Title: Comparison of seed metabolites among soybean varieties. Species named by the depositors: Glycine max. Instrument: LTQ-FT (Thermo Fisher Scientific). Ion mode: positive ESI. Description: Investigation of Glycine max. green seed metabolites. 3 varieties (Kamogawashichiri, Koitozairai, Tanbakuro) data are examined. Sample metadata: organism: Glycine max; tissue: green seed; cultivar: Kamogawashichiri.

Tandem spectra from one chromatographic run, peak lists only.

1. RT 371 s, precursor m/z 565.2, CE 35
strong (>30%): 255.0 416.9
medium (5-30%): 256.1
weak (<5%): 324.8 163.0 417.8

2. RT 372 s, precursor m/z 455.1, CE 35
strong (>30%): 364.2 293.2 363.6
medium (5-30%): 437.9 376.5 365.1 324.3 387.4 291.3 141.1 243.1 170.7 383.2 294.4
weak (<5%): 307.3 275.4 302.4 409.2

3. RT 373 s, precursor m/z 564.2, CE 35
strong (>30%): 254.9
medium (5-30%): 416.9 416.3
weak (<5%): 324.8 256.0 237.1

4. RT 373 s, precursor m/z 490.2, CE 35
strong (>30%): 148.1
medium (5-30%): 378.0
weak (<5%): 360.1 302.3

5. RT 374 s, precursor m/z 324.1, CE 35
strong (>30%): 177.1 148.1
medium (5-30%): 151.8 268.2
weak (<5%): 134.2 130.1 204.1

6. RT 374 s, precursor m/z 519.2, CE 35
strong (>30%): 177.2

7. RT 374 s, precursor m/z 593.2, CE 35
strong (>30%): 177.1 255.0 416.9
medium (5-30%): 381.4 477.2 254.4 324.9
weak (<5%): 564.3 382.4

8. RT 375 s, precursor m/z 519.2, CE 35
strong (>30%): 177.1

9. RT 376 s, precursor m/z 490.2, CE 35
strong (>30%): 148.1
medium (5-30%): 378.1
weak (<5%): 360.2 302.2

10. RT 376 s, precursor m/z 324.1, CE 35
strong (>30%): 177.1 151.8 148.2
medium (5-30%): 268.2 204.0
weak (<5%): 134.1 269.2 130.1 147.5

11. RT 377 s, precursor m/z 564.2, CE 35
strong (>30%): 255.0 417.0
medium (5-30%): 302.2 392.2 475.3 171.2 391.3 222.2 543.3 476.2 527.1 532.4 255.9 163.0 221.2
weak (<5%): 534.5 546.0 432.5

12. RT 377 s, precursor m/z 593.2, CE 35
strong (>30%): 177.1 416.8 255.0
medium (5-30%): 381.3 533.2 324.8 413.1 382.6 178.2 251.3 249.4
weak (<5%): 356.9 302.3 417.7 484.5 503.1 378.2 272.9

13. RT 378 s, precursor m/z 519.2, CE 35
strong (>30%): 177.1

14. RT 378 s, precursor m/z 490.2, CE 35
strong (>30%): 148.1
medium (5-30%): 147.4

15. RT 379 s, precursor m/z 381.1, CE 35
strong (>30%): 311.9
medium (5-30%): 314.0 313.0 219.2 201.1

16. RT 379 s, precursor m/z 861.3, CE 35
strong (>30%): 519.0
medium (5-30%): 517.0
weak (<5%): 813.6 688.7

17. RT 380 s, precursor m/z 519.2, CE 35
strong (>30%): 177.2

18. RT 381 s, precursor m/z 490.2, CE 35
strong (>30%): 148.1
medium (5-30%): 147.3

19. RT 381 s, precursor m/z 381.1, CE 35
strong (>30%): 312.0
medium (5-30%): 313.1 311.3 314.1 219.1 201.1
weak (<5%): 310.3

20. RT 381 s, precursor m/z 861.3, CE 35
strong (>30%): 518.9

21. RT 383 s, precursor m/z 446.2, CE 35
strong (>30%): 284.1 325.0 266.0 289.0 283.5
medium (5-30%): 163.1 259.0 144.9 127.1 307.1 324.3 342.8 428.1 276.8
weak (<5%): 270.8 306.5 253.2 288.2

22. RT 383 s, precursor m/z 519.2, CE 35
strong (>30%): 177.0

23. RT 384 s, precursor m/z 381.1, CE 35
strong (>30%): 312.0
medium (5-30%): 313.0 311.3 314.1 219.1
weak (<5%): 201.1 310.0

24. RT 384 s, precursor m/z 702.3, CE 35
strong (>30%): 360.2 342.7 361.1 289.1
medium (5-30%): 520.3 325.1 666.3 521.8
weak (<5%): 683.5 486.4

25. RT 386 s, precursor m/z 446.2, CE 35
strong (>30%): 284.1 266.1 289.0 283.4 325.1
medium (5-30%): 307.1 324.5 163.0 145.1 258.4 428.1 265.5 127.1 271.0 306.1 247.1
weak (<5%): 343.2 180.6

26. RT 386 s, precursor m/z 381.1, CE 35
strong (>30%): 312.0
medium (5-30%): 219.1 314.1 313.0 201.0 310.9

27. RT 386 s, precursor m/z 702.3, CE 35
strong (>30%): 360.0 522.6 504.6
medium (5-30%): 343.2 288.4 361.0

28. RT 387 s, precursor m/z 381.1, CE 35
strong (>30%): 312.0
medium (5-30%): 313.2 314.1 201.1 219.1

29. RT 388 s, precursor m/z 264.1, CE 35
strong (>30%): 246.1
medium (5-30%): 228.1

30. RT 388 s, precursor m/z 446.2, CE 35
strong (>30%): 265.9 283.9 325.0 289.0
medium (5-30%): 342.9 145.1 306.6 163.0 127.1 428.2 307.4 259.0 266.7 261.1
weak (<5%): 253.0 193.3

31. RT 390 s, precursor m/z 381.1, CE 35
strong (>30%): 312.1
medium (5-30%): 219.1 201.1 313.1 314.0 311.3
weak (<5%): 220.1

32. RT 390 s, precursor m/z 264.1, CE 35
strong (>30%): 246.1
medium (5-30%): 228.1

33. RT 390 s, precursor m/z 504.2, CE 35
strong (>30%): 162.0
medium (5-30%): 324.9
weak (<5%): 144.2 288.9

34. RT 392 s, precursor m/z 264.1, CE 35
strong (>30%): 246.2
medium (5-30%): 228.1

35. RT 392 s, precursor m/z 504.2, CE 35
strong (>30%): 162.1
medium (5-30%): 325.0 144.2

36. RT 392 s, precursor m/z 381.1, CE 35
strong (>30%): 311.9
medium (5-30%): 314.0 313.0 219.1 201.0
weak (<5%): 309.9

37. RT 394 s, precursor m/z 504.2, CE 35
strong (>30%): 162.1
medium (5-30%): 144.2
weak (<5%): 325.0

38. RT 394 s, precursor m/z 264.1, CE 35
strong (>30%): 246.1
medium (5-30%): 228.2

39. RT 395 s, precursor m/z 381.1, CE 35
strong (>30%): 312.0
medium (5-30%): 313.1 311.2 314.2 201.0 219.1
weak (<5%): 310.3

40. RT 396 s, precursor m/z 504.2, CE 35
strong (>30%): 162.1
weak (<5%): 144.2 324.9

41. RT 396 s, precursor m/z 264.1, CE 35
strong (>30%): 246.0
medium (5-30%): 228.1

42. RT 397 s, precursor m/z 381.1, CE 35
strong (>30%): 311.9
medium (5-30%): 313.0 314.1
weak (<5%): 219.1 201.1

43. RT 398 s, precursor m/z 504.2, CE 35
strong (>30%): 162.2
medium (5-30%): 144.1
weak (<5%): 324.9

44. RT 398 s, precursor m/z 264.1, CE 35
strong (>30%): 246.1
medium (5-30%): 228.2

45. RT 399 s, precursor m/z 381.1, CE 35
strong (>30%): 311.9
medium (5-30%): 313.0 314.1
weak (<5%): 219.2 201.0 310.1

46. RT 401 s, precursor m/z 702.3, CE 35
strong (>30%): 522.7 359.1 343.2 359.8 342.6 628.5 521.7 441.9 325.3
medium (5-30%): 375.3 288.8 486.4 361.0 541.3 253.1 271.1

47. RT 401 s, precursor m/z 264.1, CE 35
strong (>30%): 246.1
medium (5-30%): 228.1

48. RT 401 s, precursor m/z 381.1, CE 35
strong (>30%): 312.0
medium (5-30%): 313.1 314.0 219.0 201.1

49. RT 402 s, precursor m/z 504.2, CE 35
strong (>30%): 162.2
medium (5-30%): 161.5 324.9 144.2

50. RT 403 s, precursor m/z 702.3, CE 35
strong (>30%): 360.3 504.6 359.1 343.0 521.3
medium (5-30%): 522.9 522.2 324.9 374.1 374.8 501.5 361.1 486.7 245.3 307.3 341.8 570.0
weak (<5%): 341.2

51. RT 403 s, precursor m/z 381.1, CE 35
strong (>30%): 311.9
medium (5-30%): 312.9 314.1 219.1
weak (<5%): 201.1

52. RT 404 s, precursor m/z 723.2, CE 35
strong (>30%): 381.1
weak (<5%): 558.1 601.1 550.4 398.1

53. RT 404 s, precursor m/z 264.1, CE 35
strong (>30%): 246.0
medium (5-30%): 228.1
weak (<5%): 217.0 227.3

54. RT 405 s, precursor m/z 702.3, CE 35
strong (>30%): 359.9 358.2 343.0
medium (5-30%): 504.4 246.4 522.6 375.2 324.2 505.1 245.4 570.8 655.3
weak (<5%): 243.7 498.8 325.1 288.8 271.0 486.6

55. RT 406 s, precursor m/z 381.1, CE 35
strong (>30%): 311.9
medium (5-30%): 313.0 314.1 219.1 201.2

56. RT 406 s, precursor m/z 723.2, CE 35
strong (>30%): 381.2
medium (5-30%): 359.4
weak (<5%): 450.5

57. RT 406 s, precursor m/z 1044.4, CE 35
strong (>30%): 521.8 607.5 504.3 911.4 821.6 684.4 505.2

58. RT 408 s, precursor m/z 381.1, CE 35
strong (>30%): 312.0
medium (5-30%): 313.0 314.1
weak (<5%): 201.1 219.1

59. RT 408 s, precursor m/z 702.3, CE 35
strong (>30%): 359.3 358.3
medium (5-30%): 278.3 342.5 343.1 360.9 504.8 683.6
weak (<5%): 521.7 513.2 324.6

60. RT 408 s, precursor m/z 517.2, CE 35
strong (>30%): 175.2

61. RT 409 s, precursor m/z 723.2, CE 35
strong (>30%): 381.2 559.3 359.4
medium (5-30%): 560.4 358.2 551.8 521.2
weak (<5%): 360.5 227.0 601.4 661.3 702.9 472.1 600.2 685.3

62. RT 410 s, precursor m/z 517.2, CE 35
strong (>30%): 175.1
medium (5-30%): 174.1

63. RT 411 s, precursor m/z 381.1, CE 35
strong (>30%): 312.1
medium (5-30%): 311.3 313.0 314.1
weak (<5%): 175.2 219.1 310.1

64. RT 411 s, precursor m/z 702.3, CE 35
strong (>30%): 580.1 359.3 358.1 570.7 530.7
medium (5-30%): 342.7 442.1 253.0 443.3 522.8 481.4 685.3 522.2 375.6 449.5 440.3 245.2 302.2

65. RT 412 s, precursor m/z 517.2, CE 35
strong (>30%): 174.1
medium (5-30%): 175.3

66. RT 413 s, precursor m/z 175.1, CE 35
strong (>30%): 128.1 112.1 129.0
medium (5-30%): 157.1 113.1
weak (<5%): 130.1 158.1 116.2 70.1

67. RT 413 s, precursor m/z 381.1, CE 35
strong (>30%): 312.0
medium (5-30%): 364.3 267.2 249.2 313.0 314.0 316.3
weak (<5%): 174.2 250.2 363.5 362.3 263.2

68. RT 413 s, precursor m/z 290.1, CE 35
strong (>30%): 161.1
medium (5-30%): 143.1 272.1 162.1 201.2
weak (<5%): 175.2 90.1

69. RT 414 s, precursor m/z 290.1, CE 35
strong (>30%): 161.1
medium (5-30%): 272.2 143.1 162.1 201.1
weak (<5%): 175.2 90.0

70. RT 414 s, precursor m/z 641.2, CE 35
strong (>30%): 383.2 512.2
medium (5-30%): 384.3 623.2 513.2
weak (<5%): 494.2 624.3 423.2 552.2

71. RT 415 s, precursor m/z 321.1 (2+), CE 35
strong (>30%): 256.7 383.3 130.1 193.1 512.2 312.8
medium (5-30%): 289.7 384.3 312.2 257.7 176.2 191.2 552.3 513.2 423.2 304.3 247.8 385.2

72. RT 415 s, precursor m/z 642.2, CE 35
strong (>30%): 383.2 512.2
medium (5-30%): 623.3 384.2 513.2 385.3 514.2
weak (<5%): 494.2 624.2 423.3 552.2 495.3

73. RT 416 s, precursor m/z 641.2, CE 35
strong (>30%): 383.2 512.2
medium (5-30%): 623.2 384.3 513.3 494.2
weak (<5%): 624.2 423.2

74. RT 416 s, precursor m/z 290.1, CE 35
strong (>30%): 161.1
medium (5-30%): 272.2 143.2 162.1 201.1
weak (<5%): 175.2 90.1
